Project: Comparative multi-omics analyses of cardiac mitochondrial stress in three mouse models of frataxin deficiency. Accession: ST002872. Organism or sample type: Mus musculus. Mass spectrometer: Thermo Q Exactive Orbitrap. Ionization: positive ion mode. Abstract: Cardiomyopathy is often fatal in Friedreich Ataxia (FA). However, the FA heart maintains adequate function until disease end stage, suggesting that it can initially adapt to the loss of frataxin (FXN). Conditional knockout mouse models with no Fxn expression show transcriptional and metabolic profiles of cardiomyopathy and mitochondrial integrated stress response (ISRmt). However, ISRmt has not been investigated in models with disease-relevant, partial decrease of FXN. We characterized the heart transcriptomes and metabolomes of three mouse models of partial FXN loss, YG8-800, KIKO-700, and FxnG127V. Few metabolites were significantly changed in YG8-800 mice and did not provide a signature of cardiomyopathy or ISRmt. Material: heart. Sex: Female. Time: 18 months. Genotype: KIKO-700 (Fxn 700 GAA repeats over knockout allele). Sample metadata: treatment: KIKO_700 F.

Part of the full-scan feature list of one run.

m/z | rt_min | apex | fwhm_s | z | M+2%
248.149 | 7.36 | 5.0e7 | 13 | 1 | 1
136.062 | 7.36 | 1.7e6 | 19 | - | -
327.141 | 7.36 | 5.0e5 | 16 | 1 | -
155.054 | 7.38 | 1.0e6 | 11 | 1 | -
86.096 | 7.38 | 8.3e5 | 16 | 1 | -
122.081 | 7.44 | 1.9e6 | 52 | - | -
176.128 | 7.47 | 1.1e7 | 13 | 1 | -
114.066 | 7.47 | 7.2e6 | 117 | - | -
83.060 | 7.47 | 5.5e6 | 8 | - | -
126.022 | 7.47 | 1.7e6 | 5 | - | -
132.077 | 7.47 | 1.0e6 | 5 | - | -
167.049 | 7.47 | 6.1e5 | 109 | - | -
104.107 | 7.47 | 4.6e5 | 6 | - | -
83.060 | 7.53 | 4.4e6 | 8 | - | -
181.029 | 7.57 | 6.5e6 | 60 | - | -
165.051 | 7.57 | 3.7e6 | 93 | - | -
138.055 | 7.57 | 2.3e6 | 22 | - | -
166.086 | 7.66 | 1.3e6 | 12 | 1 | -
162.113 | 7.66 | 5.8e5 | 15 | - | -
150.058 | 7.73 | 4.0e6 | 5 | - | -
206.101 | 7.73 | 3.9e5 | 15 | - | -
244.093 | 7.77 | 2.8e6 | 14 | 1 | -
188.071 | 7.77 | 2.0e6 | 14 | 1 | -
112.051 | 7.77 | 1.8e6 | 14 | 1 | -
266.075 | 7.77 | 1.2e6 | 13 | 1 | -
194.103 | 7.77 | 5.2e5 | 14 | 1 | -
83.060 | 7.79 | 4.2e6 | 14 | - | -
205.097 | 7.79 | 3.1e6 | 17 | - | -
122.081 | 7.79 | 1.8e6 | 25 | - | -
150.058 | 7.81 | 6.6e6 | 10 | 1 | 4
136.062 | 7.81 | 1.6e6 | 23 | - | -
133.032 | 7.83 | 7.5e5 | 13 | 1 | 5
181.029 | 7.90 | 6.5e6 | 23 | - | -
196.097 | 8.02 | 1.5e6 | 13 | 1 | -
104.071 | 8.09 | 9.8e5 | 28 | 1 | -
130.086 | 8.15 | 1.6e6 | 15 | 1 | -
123.055 | 8.15 | 1.6e6 | 7 | - | -
74.096 | 8.17 | 4.5e5 | 52 | - | -
136.062 | 8.19 | 1.4e6 | 11 | - | -
83.060 | 8.23 | 3.5e6 | 6 | - | -
94.065 | 8.25 | 4.0e5 | 21 | 1 | -
184.064 | 8.29 | 4.9e5 | 14 | 1 | 5
122.081 | 8.32 | 1.9e6 | 32 | - | -
176.128 | 8.32 | 5.9e5 | 14 | 1 | -
194.118 | 8.32 | 4.4e5 | 30 | 1 | -
118.086 | 8.34 | 9.4e6 | 15 | 1 | -
72.081 | 8.36 | 4.8e5 | 14 | - | -
170.093 | 8.38 | 2.4e6 | 12 | 1 | -
241.155 | 8.40 | 6.5e6 | 16 | 1 | 1
104.107 | 8.40 | 3.7e6 | 4 | - | -
160.097 | 8.40 | 1.1e6 | 12 | 1 | -
116.071 | 8.42 | 1.6e7 | 14 | 1 | -
306.081 | 8.42 | 1.1e6 | 14 | 1 | -
284.099 | 8.44 | 1.3e6 | 16 | - | -
152.057 | 8.44 | 1.1e6 | 16 | 1 | -
168.102 | 8.44 | 5.5e5 | 15 | 1 | -
200.023 | 8.52 | 5.6e5 | 127 | - | -
104.107 | 8.54 | 3.3e7 | 5 | 1 | -
167.049 | 8.54 | 6.0e5 | 12 | - | -
182.032 | 8.54 | 5.0e5 | 174 | 1 | -
230.152 | 8.59 | 6.8e5 | 15 | - | -
140.002 | 8.59 | 6.8e5 | 170 | 1 | -
229.155 | 8.61 | 9.0e7 | 16 | 1 | 1
251.137 | 8.61 | 6.9e5 | 15 | 1 | -
123.055 | 8.63 | 1.7e6 | 34 | - | -
206.078 | 8.67 | 2.5e6 | 164 | 1 | -
241.050 | 8.67 | 1.4e6 | 129 | 1 | -
229.146 | 8.67 | 4.4e5 | 15 | - | -
222.055 | 8.69 | 4.2e6 | 164 | 1 | 1
181.029 | 8.71 | 7.4e6 | 93 | - | -
165.051 | 8.71 | 4.3e6 | 87 | 1 | 2
225.072 | 8.71 | 6.4e5 | 135 | - | -
83.060 | 8.73 | 4.8e6 | 16 | - | -
222.005 | 8.73 | 7.1e5 | 92 | - | -
225.030 | 8.73 | 4.8e5 | 24 | - | -
162.105 | 8.77 | 1.7e6 | 9 | - | -
162.103 | 8.77 | 6.4e5 | 11 | - | -
167.048 | 8.77 | 6.4e5 | 57 | - | -
160.140 | 8.81 | 7.5e5 | 16 | - | -
162.137 | 8.81 | 4.7e5 | 15 | 1 | -
184.095 | 8.85 | 2.4e6 | 16 | 1 | -
321.238 | 8.85 | 2.2e6 | 10 | 1 | -
301.107 | 8.85 | 4.1e5 | 14 | - | -
162.113 | 8.88 | 2.8e8 | 20 | 1 | 1
160.133 | 8.88 | 1.2e8 | 16 | 1 | -
323.218 | 8.88 | 2.0e6 | 10 | 1 | -
163.110 | 8.88 | 1.1e6 | 19 | - | -
265.212 | 8.90 | 3.6e6 | 10 | 1 | -
147.121 | 8.90 | 5.6e5 | 19 | - | -
122.075 | 8.92 | 1.1e6 | 14 | - | -
161.130 | 8.92 | 4.3e5 | 15 | - | -
105.110 | 8.96 | 5.1e6 | 9 | 1 | -
104.107 | 8.98 | 8.3e7 | 9 | 1 | -
146.118 | 8.98 | 7.7e6 | 19 | - | -
182.081 | 8.98 | 2.3e6 | 17 | - | -
122.076 | 8.98 | 1.6e6 | 6 | - | -
243.184 | 8.98 | 5.4e5 | 7 | - | -
233.167 | 8.98 | 4.3e5 | 7 | - | -
124.076 | 9.00 | 8.4e5 | 10 | 1 | -
122.073 | 9.00 | 4.9e5 | 19 | - | -
341.123 | 9.02 | 1.6e6 | 21 | 1 | -
122.088 | 9.02 | 7.0e5 | 19 | - | -
122.076 | 9.04 | 3.1e6 | 10 | - | -
118.086 | 9.04 | 1.1e6 | 20 | - | -
325.146 | 9.04 | 7.2e5 | 21 | 1 | 21
261.076 | 9.06 | 2.7e6 | 24 | - | -
204.072 | 9.06 | 2.4e6 | 24 | 1 | 14
123.055 | 9.06 | 1.8e6 | 24 | - | -
220.049 | 9.06 | 1.7e6 | 22 | 1 | -
265.124 | 9.06 | 1.2e6 | 21 | 1 | 16
104.071 | 9.08 | 1.1e7 | 12 | 1 | -
242.031 | 9.08 | 6.1e5 | 27 | - | -
302.052 | 9.08 | 5.6e5 | 26 | - | -
122.081 | 9.10 | 4.4e8 | 19 | 1 | 1
123.084 | 9.10 | 2.0e7 | 19 | 1 | 1
136.062 | 9.10 | 1.9e6 | 34 | - | -
105.042 | 9.10 | 5.2e5 | 73 | - | -
273.123 | 9.10 | 4.5e5 | 19 | - | -
357.213 | 9.12 | 5.0e6 | 14 | 1 | 2
114.066 | 9.12 | 4.9e6 | 25 | - | -
132.102 | 9.12 | 6.0e5 | 42 | - | -
250.145 | 9.12 | 5.5e5 | 12 | - | -
317.079 | 9.12 | 4.6e5 | 24 | - | -
251.141 | 9.14 | 2.2e6 | 12 | 1 | -
118.086 | 9.14 | 2.1e6 | 6 | - | -
333.169 | 9.14 | 1.9e6 | 12 | 1 | 5
146.165 | 9.14 | 6.2e5 | 37 | - | -
245.098 | 9.14 | 3.9e5 | 24 | 1 | 23
212.095 | 9.16 | 6.5e6 | 14 | 1 | 5
226.054 | 9.16 | 1.0e6 | 27 | 1 | 16
144.063 | 9.16 | 5.0e5 | 20 | - | -
281.102 | 9.16 | 4.2e5 | 20 | - | -
126.103 | 9.18 | 8.8e5 | 5 | - | -
195.032 | 9.18 | 4.7e5 | 21 | - | -
139.018 | 9.18 | 4.3e5 | 31 | - | -
204.123 | 9.18 | 4.1e5 | 49 | - | -
171.113 | 9.18 | 4.0e5 | 46 | - | -
118.086 | 9.21 | 2.3e6 | 40 | - | -
247.167 | 9.21 | 5.4e5 | 51 | 1 | -
180.045 | 9.21 | 3.8e5 | 21 | - | -
170.092 | 9.23 | 4.6e6 | 11 | 1 | -
86.096 | 9.23 | 7.9e5 | 20 | - | -
122.078 | 9.25 | 8.9e5 | 8 | - | -
83.060 | 9.29 | 3.4e6 | 10 | - | -
175.108 | 9.29 | 6.0e5 | 14 | 1 | -
194.103 | 9.37 | 4.7e5 | 14 | 1 | -
83.060 | 9.40 | 2.9e6 | 8 | - | -
126.103 | 9.40 | 2.5e6 | 14 | 1 | -
176.128 | 9.42 | 2.8e6 | 9 | 1 | -
136.062 | 9.57 | 1.3e6 | 9 | - | -
106.086 | 9.59 | 1.3e6 | 18 | 1 | -
81.045 | 9.59 | 1.1e6 | 42 | - | -
132.102 | 9.59 | 5.4e5 | 35 | - | -
252.144 | 9.59 | 4.8e5 | 16 | 1 | -
197.059 | 9.66 | 5.5e5 | 12 | - | -
262.129 | 9.68 | 6.7e6 | 10 | 1 | 1
198.089 | 9.70 | 1.1e6 | 12 | 1 | -
786.165 | 9.74 | 6.3e5 | 13 | 1 | 9
276.192 | 9.74 | 3.7e5 | 10 | 1 | -
165.051 | 9.77 | 2.1e6 | 43 | - | -
123.055 | 9.77 | 1.9e6 | 39 | - | -
90.055 | 9.79 | 1.3e6 | 5 | - | -
280.092 | 9.81 | 1.6e6 | 10 | 1 | -
132.070 | 9.85 | 2.9e6 | 16 | - | -
83.060 | 9.87 | 4.2e6 | 10 | - | -
651.319 | 9.87 | 5.3e5 | 10 | 1 | -
241.130 | 9.87 | 4.0e5 | 11 | - | -
258.110 | 9.89 | 2.9e7 | 13 | 1 | 1
389.180 | 9.89 | 3.1e6 | 13 | 1 | -
132.077 | 9.91 | 7.0e8 | 7 | - | -
271.071 | 9.91 | 4.7e5 | 21 | - | -
520.250 | 9.91 | 3.8e5 | 12 | - | -
81.045 | 9.95 | 1.2e6 | 15 | - | -
87.079 | 9.95 | 3.7e5 | 21 | - | -
132.077 | 9.97 | 7.9e8 | 13 | 1 | -
133.080 | 9.97 | 3.3e7 | 22 | 1 | -
133.074 | 9.97 | 8.0e6 | 21 | - | -
656.355 | 9.97 | 1.5e6 | 17 | 1 | 7
115.050 | 9.97 | 4.7e5 | 16 | - | -
918.495 | 9.97 | 4.5e5 | 17 | 2 | -
263.146 | 9.99 | 9.9e7 | 18 | 1 | 1
525.286 | 9.99 | 1.0e7 | 17 | 1 | 4
264.143 | 9.99 | 2.1e6 | 17 | - | -
787.425 | 9.99 | 1.2e6 | 17 | 1 | -
394.216 | 9.99 | 1.0e6 | 17 | 1 | -
90.055 | 10.01 | 8.6e6 | 11 | - | -
132.082 | 10.01 | 6.0e6 | 22 | - | -
154.059 | 10.01 | 3.5e6 | 29 | 1 | -
136.048 | 10.01 | 1.1e6 | 28 | - | -
253.061 | 10.01 | 4.6e5 | 22 | - | -
132.084 | 10.03 | 2.1e6 | 17 | - | -
132.086 | 10.03 | 9.2e5 | 15 | - | -
134.083 | 10.03 | 5.2e5 | 22 | - | -
132.072 | 10.05 | 5.8e6 | 21 | - | -
132.073 | 10.05 | 3.9e6 | 11 | - | -
136.062 | 10.05 | 1.8e6 | 48 | - | -
263.135 | 10.05 | 6.7e5 | 13 | - | -
132.085 | 10.07 | 1.2e6 | 18 | - | -
132.037 | 10.09 | 3.8e5 | 7 | - | -
81.045 | 10.11 | 1.1e6 | 6 | - | -
114.066 | 10.13 | 4.6e7 | 43 | 1 | -
186.106 | 10.13 | 1.5e6 | 17 | 1 | -
230.096 | 10.15 | 5.2e6 | 19 | 1 | 4
361.165 | 10.15 | 1.7e6 | 18 | 1 | -
416.198 | 10.15 | 6.9e5 | 26 | 1 | -
343.164 | 10.15 | 4.8e5 | 21 | 1 | -
678.337 | 10.15 | 4.0e5 | 24 | 1 | -
809.407 | 10.15 | 3.7e5 | 23 | - | -
90.055 | 10.17 | 2.0e7 | 12 | 1 | 1
120.066 | 10.17 | 5.7e6 | 11 | 1 | -
285.128 | 10.17 | 1.3e6 | 27 | - | -
115.063 | 10.17 | 5.6e5 | 43 | - | -
102.055 | 10.17 | 4.3e5 | 18 | - | -
245.107 | 10.19 | 5.1e5 | 17 | 1 | -
262.129 | 10.21 | 4.6e7 | 10 | 1 | 1
131.082 | 10.23 | 7.0e5 | 18 | - | -
252.078 | 10.23 | 4.9e5 | 10 | 1 | -
90.055 | 10.25 | 1.7e7 | 5 | - | -
156.077 | 10.25 | 1.4e7 | 11 | 1 | -
178.059 | 10.25 | 5.5e5 | 7 | - | -
247.058 | 10.27 | 3.4e6 | 11 | 1 | 2
269.040 | 10.27 | 1.1e6 | 7 | 1 | -
122.081 | 10.32 | 9.0e6 | 28 | - | -
146.092 | 10.32 | 6.6e5 | 12 | - | -
110.027 | 10.34 | 2.8e6 | 9 | 1 | -
130.050 | 10.34 | 6.3e5 | 4 | - | -
523.049 | 10.34 | 4.2e5 | 29 | - | -
215.070 | 10.34 | 4.1e5 | 9 | - | -
773.077 | 10.36 | 4.0e5 | 12 | - | -
248.113 | 10.38 | 2.5e7 | 10 | 1 | 1
158.154 | 10.42 | 8.0e5 | 634 | - | -
246.022 | 10.42 | 4.6e5 | 25 | - | -
167.049 | 10.44 | 4.6e7 | 6 | 1 | -
126.012 | 10.44 | 5.8e5 | 13 | - | -
391.284 | 10.44 | 3.9e5 | 313 | 1 | -
126.022 | 10.47 | 6.3e8 | 16 | 1 | 5
143.049 | 10.47 | 2.9e7 | 15 | 1 | 4
122.081 | 10.47 | 1.0e7 | 7 | - | -
626.081 | 10.47 | 9.8e6 | 13 | 1 | 20
127.021 | 10.47 | 5.5e6 | 15 | - | -
108.011 | 10.47 | 2.5e6 | 15 | - | -
136.062 | 10.47 | 2.1e6 | 15 | - | -
115.070 | 10.47 | 2.0e6 | 41 | - | -
81.045 | 10.47 | 1.5e6 | 32 | - | -
393.078 | 10.47 | 1.5e6 | 13 | - | -
148.004 | 10.47 | 1.2e6 | 25 | - | -
643.107 | 10.47 | 7.7e5 | 14 | - | -
132.102 | 10.47 | 6.3e5 | 443 | - | -
893.137 | 10.47 | 4.8e5 | 13 | 1 | 39
768.123 | 10.47 | 4.5e5 | 13 | - | -
252.035 | 10.47 | 4.5e5 | 16 | - | -
80.964 | 10.47 | 4.3e5 | 8 | - | -
251.037 | 10.49 | 5.7e7 | 15 | 1 | 9
376.051 | 10.49 | 1.2e7 | 13 | 1 | 13
127.019 | 10.49 | 2.0e6 | 16 | - | -
169.044 | 10.49 | 2.0e6 | 18 | - | -
501.066 | 10.51 | 1.5e7 | 13 | 1 | 18
751.095 | 10.51 | 1.7e6 | 13 | 1 | 27
147.068 | 10.51 | 9.3e5 | 12 | - | -
518.093 | 10.53 | 3.8e6 | 13 | 1 | 16
147.070 | 10.53 | 2.5e6 | 8 | - | -
876.111 | 10.53 | 1.4e6 | 14 | 1 | 34
130.045 | 10.53 | 8.2e5 | 8 | - | -
649.131 | 10.53 | 5.6e5 | 12 | - | -
147.066 | 10.53 | 5.3e5 | 12 | - | -
126.018 | 10.55 | 4.0e6 | 13 | - | -
148.074 | 10.55 | 3.0e6 | 15 | 1 | -
272.091 | 10.55 | 1.5e6 | 13 | - | -
772.150 | 10.55 | 1.5e6 | 13 | 1 | 28
251.023 | 10.55 | 4.4e5 | 15 | - | -
230.045 | 10.55 | 3.8e5 | 22 | - | -
147.076 | 10.57 | 3.7e8 | 18 | 1 | 1
130.050 | 10.57 | 1.1e8 | 18 | 1 | 1
897.165 | 10.57 | 9.3e5 | 13 | 1 | 30
127.028 | 10.57 | 6.4e5 | 15 | - | -
171.076 | 10.59 | 1.1e7 | 18 | 1 | -
522.121 | 10.59 | 6.2e6 | 13 | 1 | 14
84.044 | 10.59 | 3.1e6 | 11 | 1 | -
384.089 | 10.59 | 6.9e5 | 11 | 1 | -
126.036 | 10.59 | 4.2e5 | 12 | - | -
131.047 | 10.59 | 4.0e5 | 18 | - | -
122.081 | 10.61 | 8.6e6 | 7 | - | -
147.083 | 10.61 | 2.5e6 | 18 | - | -
647.135 | 10.61 | 2.5e6 | 14 | 1 | -
101.071 | 10.61 | 1.8e6 | 18 | - | -
126.030 | 10.61 | 8.9e5 | 14 | - | -
130.055 | 10.61 | 8.1e5 | 17 | - | -
397.106 | 10.61 | 7.0e5 | 13 | 1 | -
147.086 | 10.61 | 6.4e5 | 14 | - | -
216.063 | 10.61 | 3.8e5 | 13 | - | -
126.027 | 10.63 | 3.1e6 | 7 | - | -
90.055 | 10.63 | 1.8e6 | 6 | - | -
104.071 | 10.63 | 1.6e6 | 37 | - | -
123.055 | 10.65 | 2.6e6 | 20 | - | -
371.316 | 10.65 | 1.4e6 | 134 | 1 | -
293.146 | 10.67 | 1.2e6 | 12 | 1 | -
171.149 | 10.69 | 1.7e6 | 448 | - | -
574.095 | 10.69 | 3.8e5 | 11 | 1 | -
131.053 | 10.71 | 3.5e6 | 10 | - | -
74.096 | 10.71 | 3.9e5 | 455 | - | -
84.044 | 10.73 | 1.7e6 | 12 | - | -
198.124 | 10.73 | 5.1e5 | 14 | - | -
124.087 | 10.73 | 4.1e5 | 63 | - | -
118.086 | 10.75 | 1.8e6 | 17 | - | -
169.058 | 10.75 | 4.8e5 | 7 | - | -
309.129 | 10.77 | 8.9e5 | 16 | 1 | -
220.118 | 10.77 | 7.9e5 | 12 | 1 | -
168.044 | 10.79 | 1.5e6 | 16 | - | -
789.131 | 10.79 | 5.2e5 | 11 | 1 | 10
76.039 | 10.81 | 7.1e6 | 4 | - | -
133.061 | 10.83 | 9.8e6 | 7 | 1 | 1
83.060 | 10.83 | 3.1e6 | 11 | - | -
73.789 | 10.83 | 6.9e5 | 7 | - | -
664.117 | 10.85 | 1.6e7 | 13 | 1 | 5
76.039 | 10.85 | 1.0e7 | 4 | 1 | -
122.081 | 10.85 | 8.8e6 | 15 | - | -
87.055 | 10.85 | 3.8e5 | 11 | - | -
332.562 | 10.87 | 2.2e6 | 9 | 2 | -
117.066 | 10.87 | 1.4e6 | 15 | 1 | 8
194.085 | 10.87 | 7.1e5 | 18 | 1 | -
212.095 | 10.89 | 1.5e7 | 15 | 1 | 4
156.077 | 10.89 | 6.6e6 | 7 | 1 | 1
123.055 | 10.89 | 6.1e6 | 38 | 1 | -
118.061 | 10.89 | 3.4e6 | 15 | 1 | -
118.086 | 10.89 | 2.2e6 | 17 | - | -
81.045 | 10.89 | 1.1e6 | 23 | - | -
198.089 | 10.89 | 9.4e5 | 13 | 1 | -
171.113 | 10.89 | 6.9e5 | 418 | - | -
76.039 | 10.91 | 1.0e7 | 5 | 1 | 1
227.114 | 10.91 | 6.0e6 | 11 | 1 | 1
320.091 | 10.91 | 7.7e5 | 11 | 1 | -
686.099 | 10.91 | 5.8e5 | 13 | 1 | -
76.039 | 10.95 | 1.2e7 | 11 | - | -
216.063 | 10.95 | 2.6e6 | 11 | 1 | -
399.145 | 10.98 | 3.9e6 | 11 | 1 | 4
426.048 | 11.00 | 6.1e5 | 7 | - | -
261.145 | 11.02 | 1.3e7 | 10 | 1 | 1
106.050 | 11.02 | 2.5e6 | 12 | 1 | -
113.071 | 11.02 | 5.9e5 | 6 | 1 | -
83.060 | 11.04 | 3.9e6 | 6 | - | -
559.159 | 11.04 | 1.6e6 | 12 | 1 | 5
176.103 | 11.06 | 3.5e7 | 12 | 1 | 1
159.077 | 11.06 | 1.1e7 | 14 | 1 | -
200.103 | 11.06 | 4.4e5 | 14 | 1 | -
95.060 | 11.08 | 3.8e5 | 10 | - | -
666.132 | 11.10 | 5.2e6 | 16 | 1 | 6
148.080 | 11.10 | 4.7e5 | 13 | - | -
348.070 | 11.14 | 1.2e8 | 14 | 1 | 2
695.134 | 11.14 | 5.4e6 | 12 | 1 | 6
136.062 | 11.14 | 5.0e6 | 80 | - | -
260.135 | 11.14 | 6.2e5 | 17 | - | -
106.050 | 11.16 | 1.4e6 | 7 | - | -
251.070 | 11.16 | 5.3e5 | 12 | 1 | -
531.137 | 11.18 | 3.3e6 | 12 | 1 | 4
184.073 | 11.20 | 8.0e7 | 13 | 1 | 1
83.060 | 11.20 | 4.7e6 | 21 | - | -
379.128 | 11.22 | 4.7e5 | 13 | - | -
136.097 | 11.24 | 7.5e5 | 19 | - | -
367.139 | 11.24 | 6.1e5 | 10 | 1 | -
184.065 | 11.24 | 5.9e5 | 14 | - | -
90.055 | 11.26 | 9.7e5 | 12 | - | -
262.051 | 11.26 | 9.4e5 | 18 | 1 | -
308.077 | 11.28 | 4.5e5 | 13 | - | -
655.154 | 11.30 | 1.0e6 | 13 | 1 | -
491.157 | 11.30 | 4.9e5 | 11 | 1 | -
308.091 | 11.32 | 6.9e7 | 15 | 1 | 4
245.113 | 11.32 | 2.2e6 | 11 | 1 | 1
615.175 | 11.34 | 1.6e6 | 11 | 1 | 9
179.049 | 11.34 | 6.4e5 | 15 | - | -
233.059 | 11.34 | 4.1e5 | 16 | - | -
326.108 | 11.36 | 3.9e5 | 15 | 1 | -
136.097 | 11.38 | 1.1e6 | 15 | 1 | -
118.086 | 11.40 | 1.8e6 | 24 | - | -
637.158 | 11.40 | 4.6e5 | 10 | 1 | 12
84.044 | 11.42 | 1.2e6 | 5 | - | -
130.050 | 11.44 | 2.6e7 | 5 | - | -
330.073 | 11.44 | 7.5e6 | 12 | 1 | 4
156.077 | 11.44 | 2.3e6 | 12 | 1 | -
148.053 | 11.44 | 1.1e6 | 16 | - | -
346.047 | 11.44 | 5.7e5 | 12 | 1 | -
148.051 | 11.44 | 4.3e5 | 13 | - | -
147.077 | 11.46 | 6.5e6 | 23 | 1 | -
115.070 | 11.46 | 9.0e5 | 31 | - | -
90.055 | 11.46 | 7.2e5 | 11 | - | -
114.091 | 11.48 | 9.5e5 | 243 | - | -
130.050 | 11.50 | 3.6e7 | 10 | 1 | 1
156.077 | 11.50 | 2.1e6 | 6 | 1 | -
131.053 | 11.50 | 1.8e6 | 4 | 1 | -
370.052 | 11.50 | 1.2e6 | 16 | 1 | -
148.060 | 11.52 | 2.7e8 | 13 | 1 | 1
102.055 | 11.52 | 4.4e6 | 12 | 1 | -
171.076 | 11.52 | 3.8e6 | 13 | 1 | -
84.044 | 11.52 | 2.9e6 | 8 | 1 | -
171.149 | 11.52 | 1.6e6 | 38 | - | -
149.058 | 11.52 | 1.0e6 | 13 | - | -
114.066 | 11.54 | 9.3e6 | 70 | - | -
212.095 | 11.54 | 7.0e6 | 26 | 1 | 4
295.114 | 11.54 | 1.1e6 | 12 | 1 | -
81.045 | 11.54 | 1.0e6 | 259 | 1 | -
268.104 | 11.54 | 7.3e5 | 245 | 1 | -
